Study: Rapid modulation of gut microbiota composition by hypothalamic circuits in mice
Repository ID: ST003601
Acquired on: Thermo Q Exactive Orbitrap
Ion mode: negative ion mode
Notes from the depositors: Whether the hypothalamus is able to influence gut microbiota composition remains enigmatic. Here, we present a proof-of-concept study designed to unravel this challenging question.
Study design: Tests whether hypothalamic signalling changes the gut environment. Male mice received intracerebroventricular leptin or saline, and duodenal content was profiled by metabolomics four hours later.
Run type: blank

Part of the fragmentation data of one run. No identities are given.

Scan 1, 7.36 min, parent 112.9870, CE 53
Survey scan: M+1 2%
Product m/z, Int.
68.9958, 100
112.9871, 3

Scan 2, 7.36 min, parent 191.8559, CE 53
Product m/z, Int.
61.9883, 100
145.8635, 53
163.8739, 34
91.9893, 6
66.0098, 5
72.9511, 4

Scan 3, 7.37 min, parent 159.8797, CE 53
Product m/z, Int.
141.8695, 100
159.8805, 65
61.9884, 49
91.9924, 20

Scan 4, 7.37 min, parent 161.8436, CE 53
Product m/z, Int.
143.8666, 100
161.8439, 49
59.0929, 18
84.7895, 17
112.7745, 17

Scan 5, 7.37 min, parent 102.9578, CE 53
Product m/z, Int.
61.9884, 100
91.9928, 71
59.0136, 57
91.9878, 55

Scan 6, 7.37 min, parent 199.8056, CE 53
Product m/z, Int.
164.8371, 100
91.9920, 90
61.9884, 71
162.8407, 52
195.0288, 47
112.0397, 39

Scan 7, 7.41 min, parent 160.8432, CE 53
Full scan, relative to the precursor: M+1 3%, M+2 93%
Product m/z, Int.
160.8435, 100
91.9911, 2
129.8487, 1
62.9380, 1

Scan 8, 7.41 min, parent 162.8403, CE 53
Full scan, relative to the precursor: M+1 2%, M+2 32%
Product m/z, Int.
162.8404, 100
61.9883, 17
91.9895, 3
69.0375, 1
107.9309, 1
95.9981, 1

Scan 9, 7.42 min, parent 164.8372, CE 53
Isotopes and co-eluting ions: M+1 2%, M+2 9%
Product m/z, Int.
164.8374, 100
85.0899, 5
54.0746, 4
91.9899, 4
139.0824, 4
95.9502, 4

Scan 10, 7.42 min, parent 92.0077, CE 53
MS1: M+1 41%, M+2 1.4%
Product m/z, Int.
84.3910, 100
77.6679, 88
73.9896, 81

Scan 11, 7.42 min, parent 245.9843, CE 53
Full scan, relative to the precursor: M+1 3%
Product m/z, Int.
61.9883, 100
91.9913, 2

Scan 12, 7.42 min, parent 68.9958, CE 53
Product m/z, Int.
66.1772, 100
57.2831, 99
64.4297, 94
61.0959, 92
55.3070, 88
61.0778, 87
61.0822, 86
61.9508, 85
64.4337, 84
53.5717, 84
56.4683, 83
54.8351, 82
62.2244, 81
63.0281, 81
57.2472, 80
56.5451, 79
50.1758, 78
57.9142, 78
58.7906, 78
62.3735, 77
56.8987, 76

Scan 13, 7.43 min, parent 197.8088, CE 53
Product m/z, Int.
162.8404, 100
61.9883, 68
160.8435, 29
197.8095, 23
155.0331, 16
85.9695, 15
68.9829, 15
103.9220, 14

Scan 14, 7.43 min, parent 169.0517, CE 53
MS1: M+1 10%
Product m/z, Int.
122.8961, 100
110.1501, 86
61.9884, 85
156.1199, 84
80.0477, 80
96.1086, 76

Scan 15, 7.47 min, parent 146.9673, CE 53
Product m/z, Int.
61.9883, 100

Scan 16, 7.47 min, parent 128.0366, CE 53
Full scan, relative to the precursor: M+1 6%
Product m/z, Int.
128.0368, 100
125.6835, 7
58.8732, 7
109.2640, 6
63.9291, 6

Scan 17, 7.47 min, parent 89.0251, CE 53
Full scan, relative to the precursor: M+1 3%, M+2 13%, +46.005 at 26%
Product m/z, Int.
89.0252, 100
71.0140, 5
52.9465, 5
57.8894, 4

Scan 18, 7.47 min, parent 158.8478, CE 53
Product m/z, Int.
158.8479, 100
91.9895, 32
120.9065, 19
59.0313, 15

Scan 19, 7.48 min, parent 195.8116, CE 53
Product m/z, Int.
160.8435, 100
195.8113, 31
91.9909, 24
61.9884, 20
103.9214, 18
113.9167, 11
190.9586, 11
71.9353, 10
63.0392, 9

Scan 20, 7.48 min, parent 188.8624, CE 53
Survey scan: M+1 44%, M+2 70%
Product m/z, Int.
61.9883, 100
142.8707, 27
91.9914, 14
143.9332, 11
64.0939, 9

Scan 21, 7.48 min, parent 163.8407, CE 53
Product m/z, Int.
66.0098, 100
163.8407, 48
121.8689, 25

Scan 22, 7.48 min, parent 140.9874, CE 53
Product m/z, Int.
74.2706, 100
66.8881, 99
95.2812, 99
102.3690, 96
58.2053, 95
63.3058, 93
74.2220, 91

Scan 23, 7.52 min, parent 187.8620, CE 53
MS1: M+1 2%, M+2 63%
Product m/z, Int.
61.9883, 100
141.8695, 62
159.8801, 43
187.8621, 7

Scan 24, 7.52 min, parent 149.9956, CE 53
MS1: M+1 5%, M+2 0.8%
Product m/z, Int.
149.9953, 100
106.0060, 41
91.9898, 29
147.0169, 28

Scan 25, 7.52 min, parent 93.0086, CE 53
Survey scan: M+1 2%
Product m/z, Int.
93.0102, 100
65.0144, 91
65.9987, 37
79.0329, 31

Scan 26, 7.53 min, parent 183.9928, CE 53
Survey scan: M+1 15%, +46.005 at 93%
Product m/z, Int.
68.9959, 100
69.9994, 45
113.9904, 26
57.9757, 11
112.9866, 9
91.9925, 8
91.9872, 5
150.0019, 5
68.1006, 5

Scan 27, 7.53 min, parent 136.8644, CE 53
Product m/z, Int.
136.8638, 100
91.9915, 16
64.0874, 13
64.9320, 12

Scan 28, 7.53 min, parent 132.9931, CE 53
Product m/z, Int.
68.9957, 100
71.0141, 32
115.0051, 32
72.9933, 15

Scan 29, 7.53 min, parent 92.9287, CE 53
Product m/z, Int.
92.9290, 100
65.0145, 94
76.9320, 34

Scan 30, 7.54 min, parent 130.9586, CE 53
Product m/z, Int.
62.9346, 100
70.2367, 89
98.1474, 83

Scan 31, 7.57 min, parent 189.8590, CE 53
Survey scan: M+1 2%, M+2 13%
Product m/z, Int.
61.9883, 100
143.8666, 60
161.8771, 43
189.8592, 7

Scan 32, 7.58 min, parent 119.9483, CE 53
Product m/z, Int.
61.9883, 100
91.9895, 3

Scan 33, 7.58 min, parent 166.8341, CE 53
Product m/z, Int.
166.8345, 100
68.9959, 90
72.3432, 26
89.8252, 26
106.9239, 25
110.2339, 24
71.4126, 23

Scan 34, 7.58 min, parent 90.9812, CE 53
Product m/z, Int.
75.6319, 100
57.1789, 91
59.3992, 82
52.1126, 80

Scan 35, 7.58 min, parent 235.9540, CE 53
Product m/z, Int.
61.9884, 100
91.9924, 8
227.4015, 8
178.4192, 8
207.3480, 8
143.7562, 8
72.5070, 8
97.1895, 7
66.2630, 7
60.9962, 6
85.3724, 6

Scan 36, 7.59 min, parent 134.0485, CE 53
Product m/z, Int.
134.0488, 100
107.0378, 48
127.5984, 30
89.2415, 28
101.5718, 28
77.2817, 26
83.2359, 25

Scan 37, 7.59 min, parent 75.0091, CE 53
Product m/z, Int.
75.0091, 100
72.0229, 27
58.5119, 26
66.0001, 25
62.1913, 25
57.1996, 22
61.2019, 21

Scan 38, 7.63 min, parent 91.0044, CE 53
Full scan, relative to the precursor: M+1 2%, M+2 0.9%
Product m/z, Int.
52.8450, 100
51.0845, 83

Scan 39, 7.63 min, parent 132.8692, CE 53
Product m/z, Int.
132.8692, 100
68.9957, 34
115.0051, 19
71.0141, 15
91.9928, 11
112.9867, 7
91.9879, 5
89.0291, 5
60.0609, 4
51.9985, 4

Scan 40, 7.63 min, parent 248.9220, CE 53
Product m/z, Int.
99.9269, 100
61.9884, 19
115.9222, 14
104.5334, 9
145.3585, 8
52.5228, 8
56.1338, 8
58.5069, 8
72.1918, 8
55.1301, 7
53.2868, 7
60.2382, 7
55.4871, 7

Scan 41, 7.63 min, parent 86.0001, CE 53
Product m/z, Int.
86.0001, 100
55.4462, 8
53.2555, 7

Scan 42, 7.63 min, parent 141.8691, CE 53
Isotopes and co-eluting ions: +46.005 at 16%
Product m/z, Int.
75.0527, 100
64.7093, 77
51.1939, 75
62.7854, 74
56.7216, 72

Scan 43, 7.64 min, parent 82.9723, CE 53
Product m/z, Int.
55.1633, 100
64.2963, 91

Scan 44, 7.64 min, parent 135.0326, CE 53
Product m/z, Int.
92.0263, 100
135.0328, 69
65.0146, 35
59.0076, 16

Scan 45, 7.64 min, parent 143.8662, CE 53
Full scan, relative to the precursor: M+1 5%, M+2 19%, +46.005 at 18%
Product m/z, Int.
91.9928, 100
54.6140, 75
71.8274, 74
90.8884, 73
140.2333, 73
70.3275, 68
71.6525, 60

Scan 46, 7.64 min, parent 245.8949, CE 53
Product m/z, Int.
61.9883, 100

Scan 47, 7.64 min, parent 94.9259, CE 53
Product m/z, Int.
94.9260, 100
82.1925, 64
69.0742, 62
54.3950, 50

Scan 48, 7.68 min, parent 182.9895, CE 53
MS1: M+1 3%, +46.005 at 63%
Product m/z, Int.
68.9958, 100
112.9871, 25

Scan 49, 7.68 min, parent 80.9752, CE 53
Product m/z, Int.
66.4791, 100
77.1594, 94

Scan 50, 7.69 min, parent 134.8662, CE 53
Product m/z, Int.
134.8668, 100
92.0263, 24
65.0145, 10
91.9930, 7
66.0093, 5
64.0015, 4
96.8631, 4
84.0201, 4

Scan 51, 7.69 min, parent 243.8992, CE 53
Product m/z, Int.
61.9883, 100
91.9930, 6
56.9025, 3
79.9797, 3
